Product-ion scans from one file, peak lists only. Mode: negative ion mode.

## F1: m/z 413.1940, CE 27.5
61.9872 100
225.1134 35
305.1767 10
323.1868 7
207.1025 7
209.1185 6
181.1227 3
59.0127 3
226.1177 2
252.1259 1

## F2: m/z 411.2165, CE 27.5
96.9591 100
59.0127 75
411.2155 36
89.0233 34
109.0283 27
71.0127 26
101.0232 25
137.0234 20
121.0282 19
271.0607 18

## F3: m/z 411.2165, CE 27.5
96.9592 100
59.0126 58
71.0129 35
411.2114 34
61.9872 29
89.0235 20
109.0288 20
119.0339 14
101.0238 14
79.9561 12

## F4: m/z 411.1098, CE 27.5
305.0674 100
125.0237 55
137.0239 21
139.0394 15
167.0345 15
179.0347 15
109.0287 12
165.0188 12
231.0666 12
219.0664 10

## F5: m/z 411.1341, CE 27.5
411.1339 100
96.9591 69
241.0024 4
138.9701 3
79.9563 2
198.9918 2
71.0127 2
59.0127 1
95.9513 1
101.0237 1

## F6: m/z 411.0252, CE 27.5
96.9592 100
241.0028 49
411.0249 39
169.0140 19
125.0238 14
138.9702 10
69.9050 5
80.9642 4
79.9562 3
331.0711 2

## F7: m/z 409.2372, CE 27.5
152.9953 100
78.9580 67
409.2375 19
96.9687 6
171.0059 3
255.2327 2
153.9987 2
150.9799 2
59.0126 1

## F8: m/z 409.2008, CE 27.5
263.1505 100
101.0235 55
71.0127 54
59.0127 39
148.0399 35
85.0284 25
161.0450 24
73.0283 22
113.0236 16
89.0235 12

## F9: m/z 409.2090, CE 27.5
59.0127 100
349.1872 57
89.0234 31
71.0127 31
101.0236 27
161.0451 18
113.0236 17
179.0558 13
119.0343 12
101.0597 12

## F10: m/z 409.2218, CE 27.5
331.1899 100
207.1003 74
327.2184 73
129.0914 36
185.1182 35
197.1182 33
219.1004 32
349.1954 30
309.2073 20
61.9872 19

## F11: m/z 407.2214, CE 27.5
152.9953 100
78.9579 49
407.2208 8
96.9686 7
171.0060 5
153.9989 2
150.9797 2
253.2179 1

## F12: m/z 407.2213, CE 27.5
78.9579 100
152.9953 88
171.0060 69
96.9687 8
407.2206 4
150.9794 2
153.9989 2
172.0102 1

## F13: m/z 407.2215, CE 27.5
78.9580 100
152.9953 92
171.0060 74
96.9686 9
407.2209 5
150.9796 1
172.0093 1
153.9989 1

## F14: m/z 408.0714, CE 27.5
96.9687 100
78.9580 44

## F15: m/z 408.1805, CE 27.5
61.9872 100
59.0126 5
152.9954 3
96.9592 2
96.9689 2
78.9579 1
311.2228 1
269.7008 1
70.9140 1
280.0381 1

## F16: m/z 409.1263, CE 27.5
98.0238 100
96.9686 24
96.9592 23
169.0403 18
89.0234 12
179.0558 12
59.0126 12
78.9579 9
71.0127 7
119.0341 6

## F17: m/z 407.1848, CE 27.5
78.9580 100
407.1857 12
96.9687 8
96.9592 4
59.0126 2

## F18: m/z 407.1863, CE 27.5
96.9687 100
78.9580 51
347.1550 42
309.2078 15
291.1971 9
75.0077 8
59.0126 5
348.1582 4
181.9894 3
279.0927 3

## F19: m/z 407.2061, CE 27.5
278.1145 100
329.1743 49
307.1920 33
80.9158 30
325.2027 29
347.1823 27
71.0127 26
260.1039 25
209.1183 25
207.1002 17

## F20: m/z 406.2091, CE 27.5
61.9872 100
59.0126 3
345.2093 1
75.0077 1
250.1158 1
346.1708 1

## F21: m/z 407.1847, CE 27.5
78.9580 100
407.1853 12
96.9687 7
59.0127 1

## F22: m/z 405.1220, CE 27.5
405.1224 100
217.0526 44
59.0127 22
71.0127 21
89.0235 20
191.0560 18
167.1074 17
115.0758 13
343.1213 12
101.0235 10

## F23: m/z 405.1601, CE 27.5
405.1599 100
96.9592 55
79.9563 42
80.9641 38
209.1182 25
325.2029 20
307.1922 16
59.0127 12
61.9872 11
197.1186 9

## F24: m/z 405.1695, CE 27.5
59.0127 100
243.0672 33
61.9872 29
71.0128 26
101.0235 22
243.1239 19
89.0235 17
85.0284 14
405.1653 13
87.0078 11

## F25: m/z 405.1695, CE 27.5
59.0126 100
96.9591 57
405.1675 32
71.0127 21
101.0233 17
61.9872 16
93.0336 15
137.0237 15
89.0234 13
123.0444 12

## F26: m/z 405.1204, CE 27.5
242.0589 100
151.0032 93
125.0237 81
69.0335 67
107.0130 66
243.0663 56
97.0286 34
405.1201 22
79.0178 21
297.0616 20

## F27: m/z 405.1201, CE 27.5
135.0081 100
153.0188 92
91.0179 44
109.0286 30
297.0622 17
405.1205 14
243.0667 14
137.0239 5
59.0126 5
136.0110 4

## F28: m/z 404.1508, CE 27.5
306.0773 100
143.0456 59
128.0346 39
272.0894 30
254.0784 19
160.0069 16
74.0236 14
99.0554 12
288.0667 11
179.0460 11

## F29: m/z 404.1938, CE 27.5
61.9872 100
59.0128 2

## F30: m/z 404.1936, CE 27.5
61.9872 100

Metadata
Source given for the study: Macadamia ternifolia
Acquired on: Q Exactive
Project: Reference metabolome of Macadamia ternifolia, several tissues, redundant spectra removed
